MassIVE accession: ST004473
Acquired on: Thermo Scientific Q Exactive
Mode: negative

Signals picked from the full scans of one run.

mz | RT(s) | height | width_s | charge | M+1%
524.279 | 412 | 4.9e6 | 4 | 1 | 29
556.318 | 412 | 2.0e6 | 4 | 1 | 35
530.302 | 412 | 2.1e7 | 4 | 1 | 27
578.302 | 412 | 1.8e7 | 4 | 1 | 29
500.279 | 412 | 5.9e6 | 4 | 1 | 30
452.279 | 412 | 5.8e6 | 4 | 1 | 23
599.320 | 412 | 3.2e6 | 4 | 1 | 31
619.289 | 412 | 2.1e6 | 4 | 1 | 33
248.980 | 416 | 2.8e6 | 98 | - | -
74.940 | 417 | 2.6e6 | 79 | - | -
125.946 | 417 | 3.3e6 | 89 | - | -
303.980 | 417 | 2.4e6 | 100 | - | -
356.983 | 417 | 2.8e6 | 100 | - | -
328.485 | 417 | 2.2e6 | 113 | - | -
70.946 | 418 | 1.5e7 | 88 | - | -
140.976 | 418 | 1.5e7 | 110 | - | -
72.943 | 418 | 1.3e7 | 79 | - | -
195.976 | 418 | 1.1e7 | 117 | - | -
193.979 | 418 | 8.9e6 | 116 | - | -
89.970 | 418 | 6.5e6 | 98 | - | -
144.970 | 418 | 4.7e6 | 106 | - | -
123.949 | 418 | 3.2e6 | 90 | - | -
301.983 | 418 | 3.2e6 | 92 | - | -
330.482 | 418 | 2.2e6 | 111 | - | -
108.920 | 418 | 1.8e6 | 94 | - | -
246.982 | 418 | 1.8e6 | 92 | - | -
106.923 | 418 | 1.8e6 | 88 | - | -
142.973 | 418 | 1.5e7 | 100 | - | -
87.973 | 418 | 9.6e6 | 93 | - | -
329.483 | 418 | 2.7e6 | 112 | - | -
462.990 | 418 | 2.3e6 | 92 | - | -
354.986 | 418 | 2.3e6 | 109 | - | -
355.985 | 418 | 2.3e6 | 103 | - | -
409.987 | 418 | 1.9e6 | 92 | - | -
250.977 | 418 | 1.8e6 | 101 | - | -
197.973 | 419 | 5.6e6 | 112 | - | -
117.019 | 420 | 2.9e6 | 18 | - | -
108.029 | 421 | 2.0e6 | 13 | - | -
128.035 | 421 | 3.2e6 | 16 | - | -
123.048 | 421 | 2.5e6 | 19 | - | -
101.024 | 423 | 6.7e6 | 9 | 1 | 5
143.071 | 423 | 2.0e6 | 11 | - | -
145.051 | 423 | 3.8e6 | 12 | 1 | 7
173.045 | 424 | 3.9e6 | 9 | 1 | 8
129.056 | 425 | 4.7e6 | 10 | 1 | 7
92.928 | 425 | 6.9e6 | 27 | - | -
94.925 | 426 | 4.8e6 | 24 | - | -
159.030 | 427 | 1.9e6 | 12 | - | -
168.067 | 428 | 5.4e6 | 9 | 1 | 9
190.037 | 428 | 3.8e6 | 10 | 1 | 8
75.009 | 428 | 2.2e6 | 63 | - | -
115.040 | 428 | 2.2e6 | 16 | - | -
279.039 | 428 | 1.3e7 | 9 | 1 | 10
302.066 | 428 | 9.4e6 | 7 | - | -
304.063 | 428 | 3.1e6 | 7 | 1 | 12
100.023 | 430 | 9.2e6 | 12 | - | -
144.012 | 430 | 7.8e6 | 12 | - | -
132.012 | 430 | 2.5e6 | 13 | - | -
243.062 | 430 | 1.8e6 | 13 | 1 | 10
116.972 | 430 | 2.1e6 | 28 | - | -
303.146 | 430 | 5.1e6 | 9 | - | -
219.037 | 431 | 3.3e6 | 13 | - | -
142.999 | 432 | 2.4e6 | 10 | 1 | 6
105.989 | 432 | 1.8e6 | 60 | - | -
226.996 | 432 | 9.0e6 | 13 | 1 | 7
129.019 | 432 | 7.3e6 | 12 | 1 | 6
208.986 | 432 | 2.2e6 | 14 | 1 | 7
306.058 | 432 | 2.8e6 | 9 | 1 | 11
98.967 | 432 | 1.8e6 | 22 | - | -
96.970 | 433 | 4.6e6 | 24 | - | -
121.030 | 434 | 3.8e6 | 613 | - | -
255.233 | 435 | 4.1e6 | 126 | - | -
283.264 | 435 | 3.6e6 | 126 | - | -
243.160 | 435 | 1.8e6 | 11 | - | -
89.024 | 437 | 1.1e7 | 20 | - | -
92.034 | 438 | 8.3e6 | 16 | - | -
189.040 | 438 | 2.8e7 | 15 | - | -
326.111 | 439 | 2.4e6 | 16 | 1 | 13
190.044 | 439 | 2.2e6 | 15 | - | -
103.040 | 440 | 1.4e7 | 13 | 1 | 5
218.103 | 452 | 3.1e7 | 12 | - | -
281.099 | 453 | 6.3e6 | 13 | 1 | 10
254.080 | 453 | 5.3e6 | 13 | 1 | 9
219.107 | 454 | 3.1e6 | 12 | - | -
217.003 | 457 | 5.1e6 | 43 | - | -
128.035 | 473 | 1.0e7 | 9 | - | -
337.045 | 473 | 5.6e6 | 8 | 1 | 11
360.072 | 473 | 1.8e6 | 8 | 1 | 11
159.066 | 474 | 2.0e6 | 9 | - | -
237.092 | 475 | 1.3e7 | 8 | 1 | 8
134.895 | 476 | 6.4e6 | 15 | - | -
117.019 | 476 | 2.0e6 | 27 | 1 | 6
136.892 | 476 | 2.0e6 | 15 | - | -
138.020 | 478 | 2.2e6 | 12 | 1 | 7
94.030 | 478 | 1.9e6 | 11 | 1 | 6
182.010 | 478 | 4.2e6 | 11 | - | -
94.981 | 481 | 3.8e6 | 76 | - | -
203.083 | 504 | 3.2e7 | 23 | 1 | 12
164.004 | 504 | 1.9e6 | 7 | - | -
246.075 | 505 | 2.5e6 | 27 | 1 | 14
